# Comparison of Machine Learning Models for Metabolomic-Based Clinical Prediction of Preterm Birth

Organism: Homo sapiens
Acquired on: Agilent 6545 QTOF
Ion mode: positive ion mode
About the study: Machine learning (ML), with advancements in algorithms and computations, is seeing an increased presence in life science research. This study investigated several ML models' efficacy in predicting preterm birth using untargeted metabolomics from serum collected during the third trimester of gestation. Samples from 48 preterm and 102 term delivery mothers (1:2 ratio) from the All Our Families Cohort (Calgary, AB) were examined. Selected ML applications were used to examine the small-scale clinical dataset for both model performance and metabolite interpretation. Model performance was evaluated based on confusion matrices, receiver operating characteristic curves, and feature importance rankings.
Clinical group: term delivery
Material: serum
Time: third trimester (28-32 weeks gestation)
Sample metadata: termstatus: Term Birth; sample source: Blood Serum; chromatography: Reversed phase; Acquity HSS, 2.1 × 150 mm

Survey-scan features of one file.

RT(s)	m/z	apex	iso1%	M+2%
277	209.078	3.7e3	12	-
277	929.544	2.5e3	-	-
277	193.083	2.1e3	-	-
277	153.554	1.7e3	24	-
277	150.089	1.5e3	-	-
277	98.975	1.4e3	-	-
277	210.096	1.0e3	-	-
277	265.104	8.6e2	-	-
277	131.085	6.6e2	-	-
278	311.079	4.0e3	14	-
278	331.209	2.5e3	19	-
278	149.095	2.0e3	-	-
278	128.107	1.8e3	-	-
278	211.143	1.3e3	-	-
278	104.043	1.0e3	-	-
278	94.025	9.3e2	-	-
278	124.537	8.6e2	-	-
278	403.220	6.9e2	-	-
278	139.075	6.9e2	-	-
278	239.088	3.0e3	13	-
278	145.101	2.1e3	-	-
278	246.101	1.6e3	30	-
278	119.085	1.2e3	-	-
278	328.069	8.2e2	-	-
278	986.570	7.9e2	-	-
278	451.249	4.6e3	17	-
278	173.096	1.4e3	-	-
278	664.376	1.4e3	-	-
278	930.546	1.4e3	-	-
278	145.050	1.2e3	-	-
278	673.380	9.9e2	-	-
278	453.342	8.4e2	-	-
278	694.892	6.9e2	80	-
278	109.030	6.5e2	-	-
279	129.544	1.0e3	-	-
279	203.044	6.8e2	-	-
279	750.927	6.3e2	-	-
279	221.077	1.3e3	-	-
279	234.122	9.1e2	-	-
279	192.101	6.4e2	-	-
279	719.408	1.8e3	-	-
279	616.341	7.1e2	-	-
279	615.346	6.5e2	-	-
280	672.879	1.3e3	34	-
280	195.099	4.3e3	11	-
280	375.197	7.4e2	-	-
280	233.114	1.6e3	-	-
280	663.874	1.5e3	44	-
280	719.910	1.3e3	38	-
280	205.044	1.1e3	-	-
280	587.337	7.2e2	-	-
280	671.876	6.2e2	-	-
281	183.062	3.9e3	9	-
281	170.059	7.9e2	-	-
281	642.390	6.4e2	-	-
281	273.130	1.6e3	-	-
281	279.119	1.1e3	-	-
281	372.257	7.3e2	-	-
281	301.161	6.3e2	-	-
282	207.099	1.6e3	-	-
282	261.156	8.4e2	-	-
282	750.425	8.1e2	-	-
282	471.736	7.8e2	-	-
282	531.800	6.9e2	-	-
282	670.881	6.7e2	-	-
282	699.439	6.4e2	47	-
282	283.151	2.5e3	22	-
282	163.549	2.2e3	18	-
282	728.413	1.5e3	72	-
282	720.411	1.0e3	-	-
282	283.007	1.0e3	-	-
282	350.224	8.8e2	-	-
282	291.080	8.7e2	-	-
282	622.355	7.4e2	-	-
282	213.074	7.3e2	-	-
282	257.135	4.6e3	11	-
282	775.444	1.4e3	32	-
282	143.036	1.4e3	-	-
282	285.005	9.1e2	-	-
282	250.143	8.6e2	-	-
282	143.118	8.2e2	-	-
283	386.204	3.5e3	19	-
283	784.448	1.2e3	50	-
283	726.414	7.1e2	75	-
283	120.080	3.7e3	-	-
283	569.313	2.9e3	26	-
283	335.135	1.2e3	25	-
283	733.422	6.1e2	-	-
284	219.098	1.6e3	-	-
284	774.942	1.4e3	-	-
284	783.946	1.3e3	-	-
284	624.370	4.6e3	32	-
284	642.869	7.9e2	91	-
284	608.757	7.6e2	58	-
285	216.098	7.5e2	-	-
285	679.885	7.2e2	-	-
285	383.129	1.6e3	-	-
285	343.135	8.8e2	-	-
285	597.765	8.1e2	75	-
285	411.495	6.8e2	50	-
285	677.397	2.0e3	-	-
285	830.476	1.4e3	77	-
285	283.114	1.0e3	-	-
285	587.335	8.1e2	-	-
286	735.437	3.5e3	39	-
286	789.461	7.4e2	-	-
286	253.140	1.1e3	-	-
286	414.234	9.6e2	-	-
286	790.952	7.1e2	84	-
286	121.088	1.0e3	-	-
286	405.758	8.4e2	-	-
286	525.739	8.1e2	59	-
286	775.945	7.7e2	-	-
286	592.344	7.4e2	-	-
286	782.945	6.6e2	-	-
287	495.276	3.0e3	20	-
287	126.091	2.2e3	-	-
287	251.175	1.6e3	-	-
287	839.480	1.3e3	48	-
287	261.066	9.1e2	-	-
287	678.394	8.1e2	-	-
287	554.249	6.1e2	67	-
287	239.088	2.4e3	13	-
287	886.511	1.1e3	-	-
287	391.192	2.6e3	-	-
287	345.150	1.7e3	-	-
287	199.094	8.8e2	-	-
288	131.001	9.5e2	-	-
288	211.142	7.0e2	-	-
288	269.135	3.2e3	-	-
288	666.269	1.9e3	71	-
288	449.837	1.2e3	73	-
288	839.982	1.0e3	-	-
288	674.252	7.2e2	80	-
288	306.205	3.0e3	17	-
288	655.279	1.7e3	66	-
288	389.800	9.9e2	55	-
288	831.479	9.7e2	-	-
288	580.345	9.4e2	-	-
288	887.012	7.4e2	81	-
289	576.214	1.4e3	50	-
289	584.196	7.6e2	71	-
289	565.223	1.6e3	53	-
289	895.516	1.1e3	-	-
289	613.338	1.1e3	-	-
289	886.010	1.0e3	-	-
289	272.184	8.5e2	-	-
289	753.936	7.3e2	51	-
290	144.549	2.5e3	-	-
290	311.079	2.2e3	-	-
290	453.342	1.8e3	26	-
290	318.164	1.6e3	21	-
290	538.808	1.3e3	-	-
290	95.085	9.0e2	-	-
290	183.101	7.0e2	-	-
290	837.482	6.7e2	88	-
290	949.547	6.3e2	74	-
290	257.100	6.1e2	-	-
290	594.343	1.5e3	-	-
290	120.538	1.3e3	-	-
290	153.554	1.3e3	-	-
290	161.096	1.2e3	-	-
290	119.086	9.7e2	-	-
290	416.283	6.8e2	-	-
290	215.126	6.4e2	-	-
290	998.080	6.3e2	-	-
290	219.122	6.2e2	-	-
290	788.465	1.3e3	-	-
290	151.075	8.8e2	-	-
290	951.050	8.7e2	-	-
290	140.546	7.9e2	-	-
290	100.025	6.3e2	-	-
291	846.504	2.1e3	-	-
291	201.111	1.9e3	-	-
291	123.080	1.9e3	-	-
291	422.243	1.6e3	-	-
291	247.055	1.2e3	-	-
291	895.014	9.6e2	-	-
291	224.125	8.5e2	-	-
291	698.404	7.6e2	92	-
291	297.179	8.4e2	-	-
291	263.086	8.3e2	-	-
291	195.149	7.3e2	-	-
291	483.275	1.1e3	55	-
291	950.548	9.6e2	67	-
291	942.045	8.6e2	93	-
291	469.276	7.9e2	-	-
291	97.065	7.1e2	-	-
292	194.115	3.3e3	12	-
292	957.570	1.4e3	-	-
292	899.531	8.2e2	-	-
292	902.521	6.4e2	52	-
292	997.077	6.2e2	141	-
292	347.160	6.5e2	-	-
292	847.505	1.1e3	-	-
292	941.544	9.9e2	-	-
292	703.412	6.2e2	-	-
293	352.164	3.5e3	22	-
293	317.156	2.3e3	-	-
293	372.224	1.2e3	-	-
293	594.844	1.1e3	-	-
293	650.879	6.1e2	-	-
293	900.527	6.5e2	-	-
293	315.136	1.3e3	-	-
293	461.292	7.1e2	-	-
294	181.083	3.5e3	-	-
294	958.570	8.3e2	-	-
294	162.089	6.6e2	-	-
294	539.306	2.1e3	23	-
294	140.107	9.8e2	-	-
294	239.124	4.1e3	12	-
294	153.054	2.1e3	-	-
295	483.287	9.6e2	-	-
295	865.505	6.3e2	-	-
295	182.190	1.6e3	-	-
295	182.088	1.2e3	-	-
295	920.536	6.3e2	-	-
295	588.407	1.5e3	36	-
295	268.151	1.3e3	-	-
295	227.125	1.2e3	-	-
296	243.119	2.2e3	-	-
296	340.176	1.1e3	42	-
296	650.379	1.1e3	-	-
296	297.094	1.1e3	-	-
296	971.370	7.3e2	-	-
296	486.189	6.7e2	-	-
296	706.413	6.4e2	-	-
296	199.094	1.4e3	-	-
296	636.370	6.4e2	56	-
296	435.218	1.6e3	20	-
297	345.186	8.6e2	-	-
297	809.470	7.7e2	-	-
297	178.086	1.2e3	-	-
297	132.080	6.2e2	-	-
297	169.086	1.0e3	-	-
298	414.200	2.0e3	30	-
298	140.095	1.3e3	-	-
298	279.180	1.2e3	-	-
298	109.064	1.0e3	-	-
298	649.876	1.3e3	-	-
298	460.310	6.3e2	-	-
299	213.145	1.7e3	-	-
299	211.130	1.6e3	-	-
299	165.088	1.5e3	-	-
299	761.447	1.4e3	54	-
300	179.064	4.2e3	8	-
300	705.411	1.5e3	80	-
300	231.122	1.4e3	-	-
300	583.330	9.8e2	-	-
301	164.557	9.4e2	-	-
301	760.944	1.5e3	-	-
301	175.073	1.0e3	-	-
301	372.224	8.0e2	-	-
301	362.188	1.3e3	25	-
301	213.110	6.6e2	-	-
302	279.119	2.0e3	18	-
302	816.479	1.4e3	87	-
302	219.062	7.1e2	-	-
302	872.012	1.2e3	132	-
302	153.090	1.0e3	-	-
302	105.033	7.2e2	-	-
302	111.080	2.7e3	-	-
302	235.093	2.5e3	-	-
303	361.182	2.6e3	-	-
303	171.101	6.2e2	-	-
304	114.091	1.5e3	-	-
304	927.547	1.3e3	-	-
304	199.094	3.9e3	11	-
304	219.099	9.2e2	-	-
304	386.273	7.0e2	-	-
304	983.581	1.1e3	45	-
305	271.151	2.9e3	15	-
305	401.177	1.5e3	-	-
305	244.107	1.1e3	-	-
305	221.114	1.9e3	-	-
305	188.070	8.7e2	-	-
305	281.098	7.5e2	-	-
305	509.291	4.1e3	23	-
305	479.244	1.2e3	-	-
305	928.048	1.1e3	-	-
305	983.080	9.0e2	-	-
306	223.094	1.3e3	-	-
306	251.184	7.4e2	-	-
306	212.059	6.9e2	-	-
306	279.083	2.8e3	12	-
306	177.088	1.6e3	-	-
306	384.203	8.1e2	-	-
306	104.044	7.7e2	-	-
306	159.536	7.7e2	-	-
306	124.557	1.3e3	-	-
306	139.022	1.0e3	-	-
306	928.547	8.1e2	-	-
306	984.081	7.1e2	-	-
306	873.014	7.1e2	-	-
306	199.130	7.1e2	-	-
307	150.089	1.1e3	-	-
307	213.145	8.5e2	-	-
307	335.137	7.5e2	-	-
307	389.213	7.2e2	-	-
307	189.088	1.6e3	-	-
307	359.166	9.7e2	-	-
308	253.104	3.9e3	11	-
308	207.062	2.7e3	-	-
308	233.114	6.3e2	-	-
308	123.091	7.7e2	-	-
309	682.239	9.5e2	-	-
309	483.292	6.3e2	-	-
309	232.985	3.0e3	-	-
309	109.101	8.0e2	-	-
310	267.994	1.1e3	-	-
310	663.265	9.1e2	72	-
310	674.255	8.4e2	71	-
310	211.131	1.0e3	-	-
310	682.741	7.4e2	-	-
311	269.099	4.2e3	12	-
311	287.145	1.1e3	-	-
311	256.165	7.4e2	-	-
311	237.156	6.4e2	-	-
311	247.094	1.4e3	-	-
311	131.085	1.0e3	-	-
311	406.214	9.3e2	31	-
311	206.081	7.3e2	-	-
312	313.125	1.3e3	-	-
312	523.270	6.9e2	-	-
312	430.299	6.4e2	-	-
312	267.156	8.1e2	-	-
312	213.110	6.2e2	-	-
312	553.317	2.7e3	26	-
312	240.120	2.5e3	-	-
312	405.208	2.4e3	-	-
312	164.104	9.0e2	-	-
313	252.128	7.7e2	-	-
313	207.099	3.4e3	11	-
313	135.044	3.0e3	-	-
313	107.512	2.2e3	-	-
313	128.026	7.0e2	-	-
314	291.111	2.9e3	-	-
314	263.124	1.0e3	-	-
314	86.999	8.0e2	-	-
314	123.056	2.2e3	-	-
314	295.150	1.2e3	-	-
314	207.159	2.2e3	-	-
314	318.195	7.3e2	-	-
315	217.106	7.5e2	-	-
315	403.192	1.0e3	-	-
316	725.743	1.2e3	60	-
316	491.490	1.0e3	71	-
316	742.748	6.6e2	73	-
316	737.232	6.3e2	45	-
316	283.114	3.0e3	11	-
316	731.757	1.7e3	81	-
316	728.748	1.7e3	80	-
316	130.123	1.0e3	-	-
317	739.739	9.6e2	82	-
317	736.732	9.0e2	-	-
317	386.240	6.7e2	-	-
318	597.343	1.7e3	29	-
318	271.151	2.7e3	-	-
318	429.171	1.5e3	-	-
318	337.124	8.0e2	-	-
319	329.155	9.8e2	-	-
319	474.325	6.8e2	-	-
319	261.109	4.6e3	11	-
320	327.140	1.2e3	-	-
320	287.125	9.9e2	-	-
320	186.148	1.3e3	-	-
320	257.135	2.0e3	-	-
321	231.023	1.3e3	-	-
321	223.094	3.0e3	11	-
321	449.234	1.8e3	38	-
321	267.156	1.8e3	-	-
321	189.095	7.0e2	-	-
322	245.114	2.6e3	17	-
322	293.135	7.5e2	-	-
323	286.133	8.1e2	-	-
323	243.120	1.8e3	-	-
323	332.179	9.6e2	36	-
323	208.169	6.5e2	-	-
324	218.211	2.5e3	12	-
324	447.219	1.3e3	-	-
324	215.065	1.6e3	-	-
324	209.048	8.4e2	-	-
324	153.091	7.8e2	-	-
324	225.109	2.5e3	14	-
324	641.370	8.2e2	-	-
325	305.134	7.0e2	-	-
325	219.099	4.7e3	13	-
325	197.116	1.5e3	-	-
325	331.171	9.6e2	-	-
326	619.749	1.7e3	68	-
326	237.109	1.7e3	-	-
326	197.078	1.6e3	-	-
326	630.740	1.0e3	64	-
326	219.060	6.2e2	-	-
326	638.723	2.3e3	53	-
327	163.133	4.5e3	9	-
327	107.070	8.2e2	-	-
327	209.114	4.3e3	11	-
327	493.260	1.3e3	40	-
327	101.043	9.6e2	-	-
